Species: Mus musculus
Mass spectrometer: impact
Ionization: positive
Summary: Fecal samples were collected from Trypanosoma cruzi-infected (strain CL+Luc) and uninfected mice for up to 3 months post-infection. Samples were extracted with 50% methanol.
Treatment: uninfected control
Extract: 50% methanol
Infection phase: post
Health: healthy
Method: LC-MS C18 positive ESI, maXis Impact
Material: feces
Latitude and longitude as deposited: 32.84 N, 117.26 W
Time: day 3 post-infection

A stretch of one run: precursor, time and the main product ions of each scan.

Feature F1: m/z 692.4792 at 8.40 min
peak_mz Int.
175.137 1000
117.095 956
108.090 842
87.048 756
233.177 742
157.125 598
99.084 565
103.043 520
663.445 389
375.196 384
491.287 380
607.369 351
115.080 336
389.248 334
663.953 284
665.405 274
79.069 260
118.100 251

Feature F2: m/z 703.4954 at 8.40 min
peak_mz Int.
651.394 1000
477.267 988
117.095 979
175.136 804
361.185 723
593.349 696
419.228 588
700.457 539
535.311 531
103.044 521
115.080 478
205.111 414
157.126 404
699.949 382
147.070 351
536.315 323
99.084 303
700.965 286

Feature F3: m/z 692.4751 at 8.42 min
peak_mz Int.
117.095 1000
175.134 847
663.447 494
87.049 427
233.179 371
389.259 367
491.279 364
447.295 355
108.089 343
157.126 325
549.326 314
689.444 261
375.202 254
186.131 248
433.247 244
157.108 238
115.079 235
563.383 219

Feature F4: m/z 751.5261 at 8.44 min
peak_mz Int.
117.096 1000
175.136 997
749.502 752
99.085 661
747.974 415
157.127 373
233.178 373
133.091 360
693.781 334
115.079 321
748.538 321
389.249 295
447.295 290
283.180 282
215.145 277
197.121 253
694.139 248
120.970 232

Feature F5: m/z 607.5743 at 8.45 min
peak_mz Int.
369.354 1000
370.358 314
149.136 157
285.260 134
189.167 129
203.183 127
257.229 120
135.121 114
205.199 110
109.106 104
243.214 100
123.121 93
163.152 90
217.198 87
137.136 78
179.183 76
259.244 74
95.090 73

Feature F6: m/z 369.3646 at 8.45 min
peak_mz Int.
149.136 1000
109.106 892
95.090 877
189.167 821
161.137 761
121.104 702
135.121 682
133.105 676
203.184 614
175.152 596
107.090 588
147.120 583
229.197 525
163.152 521
81.075 461
215.182 411
137.136 393
217.199 327

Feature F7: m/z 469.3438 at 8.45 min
peak_mz Int.
187.041 1000
188.045 78
467.326 28
205.048 28

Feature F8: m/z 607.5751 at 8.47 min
peak_mz Int.
369.354 1000
370.357 325
285.261 168
257.229 134
135.121 134
189.167 130
149.137 129
203.183 128
109.105 122
205.198 106
123.121 104
243.214 102
217.197 100
179.184 96
137.137 95
163.152 94
95.091 82
259.245 82

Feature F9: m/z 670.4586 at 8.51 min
peak_mz Int.
641.434 1000
117.094 978
115.080 566
175.138 494
641.941 442
99.085 428
233.177 411
447.295 403
389.255 370
505.308 368
157.126 353
610.070 351
447.264 341
610.740 316
650.424 314
667.416 269
448.298 248
419.262 240

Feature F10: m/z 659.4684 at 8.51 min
peak_mz Int.
117.095 1000
447.258 909
117.060 836
621.386 765
115.079 686
175.138 660
505.294 595
389.220 580
563.345 541
157.126 430
133.089 408
389.256 378
99.084 370
622.384 349
175.101 344
144.080 327
313.203 298
331.211 294

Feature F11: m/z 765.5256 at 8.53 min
peak_mz Int.
117.095 1000
175.136 798
157.126 602
87.049 574
108.089 524
233.179 521
103.044 516
99.084 506
115.079 485
137.111 377
389.252 312
447.294 308
579.338 261
695.419 232
753.471 227
763.525 224
186.128 221
521.297 211

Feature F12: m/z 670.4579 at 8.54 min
peak_mz Int.
610.411 1000
117.095 752
610.073 683
641.438 523
447.257 487
389.255 484
157.125 461
115.078 412
233.180 410
641.944 392
175.136 363
642.452 361
132.100 340
610.737 322
668.407 312
99.084 304
651.432 302
650.424 273
